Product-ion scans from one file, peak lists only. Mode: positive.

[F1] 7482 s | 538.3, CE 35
strong (>30%): 282.2 299.8 310.3 327.1 328.0
medium (5-30%): 256.3 299.0 300.8 520.4 522.1

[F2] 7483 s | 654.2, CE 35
strong (>30%): 597.3 635.4 636.4 639.0
medium (5-30%): 313.2 369.2 370.3 371.3 598.3 654.0

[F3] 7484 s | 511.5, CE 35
strong (>30%): 283.0 300.9 467.4 493.3
medium (5-30%): 256.3 300.1 447.2 494.3 497.1 502.3

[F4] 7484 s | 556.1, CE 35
strong (>30%): 341.5 482.6 511.4 536.5 537.4 538.1 540.3 541.3 545.6 556.3

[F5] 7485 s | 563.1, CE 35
strong (>30%): 306.3 335.3 351.8 352.8 506.2 519.2 544.3 545.3 546.6 563.1

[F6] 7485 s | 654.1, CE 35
strong (>30%): 597.3 635.4 639.1
medium (5-30%): 313.1 369.3 370.3 541.3 636.5 637.8 654.2

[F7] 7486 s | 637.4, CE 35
strong (>30%): 525.2
medium (5-30%): 581.3

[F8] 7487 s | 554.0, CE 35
strong (>30%): 535.3 536.5 554.1
medium (5-30%): 311.4 328.2 329.0 427.4 527.9 544.5 545.3

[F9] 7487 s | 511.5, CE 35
strong (>30%): 256.2 283.1 299.6 300.8 467.3 493.4 494.3 501.7 511.7
medium (5-30%): 456.2

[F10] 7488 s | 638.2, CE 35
strong (>30%): 525.3 581.3
medium (5-30%): 526.3

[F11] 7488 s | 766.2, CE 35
strong (>30%): 617.4 747.5 748.7 749.6 750.5 753.6 756.7 765.9
medium (5-30%): 510.5 637.6

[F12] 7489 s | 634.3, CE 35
strong (>30%): 352.3 615.0 615.6 616.4 617.5
medium (5-30%): 335.2 351.4 353.1 377.3 634.1

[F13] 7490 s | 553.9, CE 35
strong (>30%): 310.2 535.3 536.5 538.4
medium (5-30%): 311.2 314.9 327.6 328.9 509.7 543.7

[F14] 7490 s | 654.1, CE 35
strong (>30%): 597.4 635.4 636.5 639.2
medium (5-30%): 313.1 369.3 370.2 541.3 638.5 654.1

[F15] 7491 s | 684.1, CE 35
strong (>30%): 358.8 429.1
medium (5-30%): 325.1 341.2 355.1 358.1 665.6 666.5 684.0
weak (<5%): 269.0

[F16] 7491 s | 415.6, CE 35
strong (>30%): 326.9 344.8
medium (5-30%): 295.2 328.0 345.7 358.9 396.9 397.9 398.9 415.9

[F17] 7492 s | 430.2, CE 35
strong (>30%): 341.1 342.1 358.6 359.7
medium (5-30%): 412.4 429.9
weak (<5%): 402.0 405.0

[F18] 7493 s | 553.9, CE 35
strong (>30%): 509.5 535.3 536.4 538.4 553.5
medium (5-30%): 310.3 480.5 498.5 510.3 525.4

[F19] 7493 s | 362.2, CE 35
strong (>30%): 282.1 289.6 295.9 305.2 318.1 321.2 344.2 352.8 354.0 362.3

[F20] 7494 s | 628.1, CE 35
strong (>30%): 353.1 609.4 610.5 628.1
medium (5-30%): 311.1 335.4 368.4 369.5 371.2 618.5

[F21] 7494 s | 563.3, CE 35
strong (>30%): 335.3 353.0 545.4 562.9
medium (5-30%): 334.2 351.7 401.3 475.1 544.4 547.4

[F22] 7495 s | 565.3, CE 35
strong (>30%): 310.2 327.9 336.3 353.1 354.1 509.3 565.0
medium (5-30%): 327.0 352.4 546.4

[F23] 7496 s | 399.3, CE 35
strong (>30%): 198.9
weak (<5%): 142.8 381.4

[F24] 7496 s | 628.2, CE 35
strong (>30%): 369.4 609.4 610.5 627.9
medium (5-30%): 352.3 353.1 368.4 371.3 554.1 612.4

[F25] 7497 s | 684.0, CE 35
strong (>30%): 358.7 429.1
medium (5-30%): 325.0 341.1 355.1 665.4 666.3 684.0
weak (<5%): 358.0 595.2

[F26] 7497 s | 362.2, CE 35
strong (>30%): 278.0 286.0 287.9 296.2 318.3 334.1 344.3 345.2 353.7 362.3

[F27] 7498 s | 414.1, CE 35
strong (>30%): 159.0 220.8 357.9 375.7 393.6 395.2 396.3 397.4
medium (5-30%): 239.0 310.3

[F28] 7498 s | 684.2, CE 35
strong (>30%): 358.7 429.0
medium (5-30%): 325.0 341.2 355.1 665.5
weak (<5%): 268.9

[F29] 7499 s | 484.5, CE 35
strong (>30%): 466.3 467.4
medium (5-30%): 428.2 468.2 469.0 484.9
weak (<5%): 327.3 357.2 443.2 476.0

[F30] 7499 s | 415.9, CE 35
strong (>30%): 327.0 344.8 345.7
medium (5-30%): 328.1 372.9 397.3 398.3 399.1 416.1
weak (<5%): 297.1

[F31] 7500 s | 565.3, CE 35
strong (>30%): 310.2 352.9 354.0 509.3 564.9
medium (5-30%): 308.2 327.8 336.2 546.6 547.5

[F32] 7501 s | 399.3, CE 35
strong (>30%): 199.0 340.5 343.2 380.9 381.6 383.0 384.1 399.2
medium (5-30%): 272.7 325.3

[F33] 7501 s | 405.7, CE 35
strong (>30%): 293.2 313.0 386.4 387.2 388.4 389.3 405.3
medium (5-30%): 283.1 349.3 385.1

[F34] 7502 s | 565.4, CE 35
strong (>30%): 299.8 310.1 326.9 327.7 354.0 355.1 509.1 548.8
medium (5-30%): 353.1 547.0

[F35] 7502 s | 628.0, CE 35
strong (>30%): 609.3 610.6 628.0
medium (5-30%): 353.2 553.6 571.3 583.3 611.9 613.3 618.5

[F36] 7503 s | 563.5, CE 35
strong (>30%): 335.3 352.9
medium (5-30%): 350.4 351.0 401.2 475.2 490.7 545.5 546.5 547.1

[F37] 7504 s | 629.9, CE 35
strong (>30%): 433.3 611.4 612.4 629.8
medium (5-30%): 335.4 349.1 517.3 557.2 588.2 614.6

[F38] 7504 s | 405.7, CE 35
strong (>30%): 293.2 313.2 387.3 388.2 389.2
medium (5-30%): 265.2 294.3 361.1 377.3 396.3

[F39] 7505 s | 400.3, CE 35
strong (>30%): 385.0
medium (5-30%): 282.3 311.3 382.5 383.2
weak (<5%): 283.3 310.3 341.2 381.5 400.2

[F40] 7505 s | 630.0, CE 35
strong (>30%): 611.3 630.1
medium (5-30%): 353.0 433.2 549.7 555.8 612.5 613.6 614.4 620.7

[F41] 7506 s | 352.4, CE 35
strong (>30%): 308.2 311.2 328.8 334.2 335.4
medium (5-30%): 272.3 280.2 310.2 332.2 352.0

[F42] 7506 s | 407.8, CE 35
strong (>30%): 351.4 364.0 365.0 366.3 384.1 389.2 390.3 401.9
medium (5-30%): 315.1 316.3

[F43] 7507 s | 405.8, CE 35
strong (>30%): 293.2 313.1 387.4 388.4 389.2 406.1
medium (5-30%): 275.6 328.3 377.9 396.9

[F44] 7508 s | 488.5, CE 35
strong (>30%): 401.2 470.5 471.2
medium (5-30%): 368.6 418.8 434.8 447.2 468.3 472.1 488.8

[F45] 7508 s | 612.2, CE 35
strong (>30%): 452.3 594.5 611.9
medium (5-30%): 269.1 310.2 356.3 357.3 538.2 568.9 593.4

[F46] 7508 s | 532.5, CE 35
strong (>30%): 515.3
medium (5-30%): 403.4
weak (<5%): 321.1

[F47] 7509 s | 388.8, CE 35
strong (>30%): 313.3 371.2 389.0
medium (5-30%): 314.3 318.0 332.2 345.0 360.6 373.5 377.9

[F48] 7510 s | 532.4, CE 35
strong (>30%): 515.3
medium (5-30%): 403.3

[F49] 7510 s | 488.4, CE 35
strong (>30%): 379.6 428.6 430.7 447.3 460.1 470.4 471.3 488.0
medium (5-30%): 368.7 446.5

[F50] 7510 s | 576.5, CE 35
strong (>30%): 559.3
medium (5-30%): 277.2 447.3

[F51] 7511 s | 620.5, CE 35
strong (>30%): 603.4
medium (5-30%): 277.3 491.3
weak (<5%): 321.1

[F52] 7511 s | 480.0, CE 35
strong (>30%): 352.4 368.1 369.0 370.1 436.2 461.6 462.3 471.1 480.2
medium (5-30%): 422.5

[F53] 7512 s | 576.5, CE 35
strong (>30%): 559.3
medium (5-30%): 447.1
weak (<5%): 277.1

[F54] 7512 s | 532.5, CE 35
strong (>30%): 345.3 404.2 448.3 511.9 513.0 514.0 515.2
medium (5-30%): 273.2 346.3 516.9

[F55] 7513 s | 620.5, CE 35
strong (>30%): 603.4
medium (5-30%): 277.3 491.2
weak (<5%): 321.2

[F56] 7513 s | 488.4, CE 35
strong (>30%): 471.3
medium (5-30%): 359.3

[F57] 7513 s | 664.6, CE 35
strong (>30%): 647.4
medium (5-30%): 277.3 535.3
weak (<5%): 321.4 603.4

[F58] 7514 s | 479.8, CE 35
strong (>30%): 351.2 369.0 461.3 462.3 480.1
medium (5-30%): 353.3 394.4 424.3 437.9 454.7

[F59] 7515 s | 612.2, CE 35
strong (>30%): 355.0 356.2 357.1 594.5 611.8
medium (5-30%): 284.9 310.2 568.5 569.3 593.4

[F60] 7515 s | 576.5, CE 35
strong (>30%): 559.3
medium (5-30%): 277.3 447.2

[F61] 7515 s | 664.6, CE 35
strong (>30%): 646.6
medium (5-30%): 381.2 397.5 398.8 442.0 516.1 647.6 648.3 649.1 664.7

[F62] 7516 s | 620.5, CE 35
strong (>30%): 603.4
medium (5-30%): 277.2 321.1 491.3

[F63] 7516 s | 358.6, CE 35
strong (>30%): 340.4
medium (5-30%): 314.4

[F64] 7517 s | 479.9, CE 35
strong (>30%): 351.3 352.9 368.4 369.1 408.4 461.3 462.3 480.2
medium (5-30%): 423.4 467.8

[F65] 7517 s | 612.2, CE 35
strong (>30%): 354.5 355.2 356.2 357.1 594.6
medium (5-30%): 448.3 490.5 522.2 593.4 596.2

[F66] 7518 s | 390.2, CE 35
strong (>30%): 313.3 372.3 390.2
medium (5-30%): 282.1 306.0 325.1 334.3 349.7 362.3 369.8

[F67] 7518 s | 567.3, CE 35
strong (>30%): 310.2 311.2 327.8 328.8 356.0
medium (5-30%): 299.8 301.0 354.7 548.8 550.8

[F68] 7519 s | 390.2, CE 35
strong (>30%): 313.3 322.1 347.3 361.3 362.2 372.3 388.2 390.3
medium (5-30%): 327.3 371.6

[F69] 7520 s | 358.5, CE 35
strong (>30%): 340.5
medium (5-30%): 314.4
weak (<5%): 105.8

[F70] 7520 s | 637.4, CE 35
strong (>30%): 525.3
medium (5-30%): 581.3

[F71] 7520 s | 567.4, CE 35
strong (>30%): 309.4 310.3 311.2 327.2 328.0 328.9 356.2 511.2 549.2
medium (5-30%): 299.9

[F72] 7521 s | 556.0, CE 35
strong (>30%): 499.2 514.5 537.5 538.4 546.4
medium (5-30%): 380.6 528.3 540.2 541.2 548.9

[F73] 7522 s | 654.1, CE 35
strong (>30%): 597.3 638.3 639.1 654.1
medium (5-30%): 313.2 369.3 541.2 635.4 637.2
weak (<5%): 636.4

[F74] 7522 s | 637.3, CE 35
strong (>30%): 525.3
medium (5-30%): 581.3

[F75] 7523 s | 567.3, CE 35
strong (>30%): 284.2 310.2 311.2 327.6 328.8
medium (5-30%): 282.2 283.3 285.4 309.2 549.6

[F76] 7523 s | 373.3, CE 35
strong (>30%): 357.0
weak (<5%): 355.1

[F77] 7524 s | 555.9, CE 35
strong (>30%): 313.3 499.3 537.4 538.5 546.4 547.2 553.6
medium (5-30%): 297.3 385.4 555.6

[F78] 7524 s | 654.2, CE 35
strong (>30%): 597.3 638.2 639.0 653.9
medium (5-30%): 313.3 369.3 541.4 596.6 635.5 636.6

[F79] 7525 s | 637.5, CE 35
strong (>30%): 525.3
medium (5-30%): 581.3

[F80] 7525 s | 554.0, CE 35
strong (>30%): 464.7 498.2 535.2 536.3 554.0
medium (5-30%): 426.1 494.5 497.0 511.1 537.3

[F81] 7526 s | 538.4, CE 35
strong (>30%): 256.3 282.1
medium (5-30%): 257.3 265.2 283.3 299.8 327.3 355.0 520.8
weak (<5%): 310.2

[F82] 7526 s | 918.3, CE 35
strong (>30%): 674.4 708.2 730.5
medium (5-30%): 513.8 587.2 652.2 678.4 690.4 692.4 899.7

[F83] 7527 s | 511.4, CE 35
strong (>30%): 256.2 273.0 326.5 328.1 329.2 492.5 493.5 497.1
medium (5-30%): 310.3 327.4

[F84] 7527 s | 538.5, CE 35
strong (>30%): 256.3 282.2
medium (5-30%): 283.3
weak (<5%): 247.3 257.3 265.2 299.9 326.9

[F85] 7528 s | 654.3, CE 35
strong (>30%): 564.5 597.3 636.8 637.5 639.1
medium (5-30%): 313.2 369.4 598.4 635.5 638.4

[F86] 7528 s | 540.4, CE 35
strong (>30%): 256.4 257.4 284.4 285.3 340.5
medium (5-30%): 283.3
weak (<5%): 311.4 523.4

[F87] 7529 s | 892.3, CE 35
strong (>30%): 635.6 636.5 647.4 703.5 892.2
medium (5-30%): 637.7 702.4 848.1 873.6 875.9

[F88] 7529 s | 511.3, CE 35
strong (>30%): 310.1 326.2 327.3 328.2 449.0 492.7 493.6
medium (5-30%): 351.3 504.1 511.5

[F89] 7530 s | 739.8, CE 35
strong (>30%): 581.3 582.2 621.3 637.3 651.3 665.5 677.3 683.4 695.4 721.4

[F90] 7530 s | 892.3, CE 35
strong (>30%): 635.8 636.6 637.4 647.4 703.5 891.9
medium (5-30%): 646.4 702.6 873.7 874.8

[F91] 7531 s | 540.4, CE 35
strong (>30%): 256.2 257.3 284.3 285.4
medium (5-30%): 340.5

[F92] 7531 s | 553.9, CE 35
strong (>30%): 313.5 433.1 535.4 536.6 553.6
medium (5-30%): 209.0 426.1 495.2 538.7 552.1

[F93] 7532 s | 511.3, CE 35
strong (>30%): 256.4 311.6 327.9 383.1 448.8 492.3 493.6 495.5
medium (5-30%): 289.3 341.4

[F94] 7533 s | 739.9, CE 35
strong (>30%): 721.5 740.0
medium (5-30%): 581.4 621.3 665.5 666.5 695.3 722.4 724.1 725.0

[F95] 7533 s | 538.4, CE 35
strong (>30%): 256.3 282.2
medium (5-30%): 257.4 283.3 299.2 300.1 327.0 410.7 521.0
weak (<5%): 265.2

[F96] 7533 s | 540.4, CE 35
strong (>30%): 256.2 257.2 284.3 285.4
medium (5-30%): 411.8
weak (<5%): 340.4 522.2

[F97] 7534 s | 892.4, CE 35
strong (>30%): 635.6 636.6 637.5 892.0
medium (5-30%): 653.0 687.1 703.3 704.5 874.7 876.7

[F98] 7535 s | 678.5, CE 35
strong (>30%): 661.4
medium (5-30%): 291.3
weak (<5%): 335.2 535.5 617.4

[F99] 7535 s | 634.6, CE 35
strong (>30%): 617.3
medium (5-30%): 291.3 335.3
weak (<5%): 491.2 573.4

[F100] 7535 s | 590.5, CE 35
strong (>30%): 573.4
medium (5-30%): 291.2
weak (<5%): 447.4 574.2 575.2
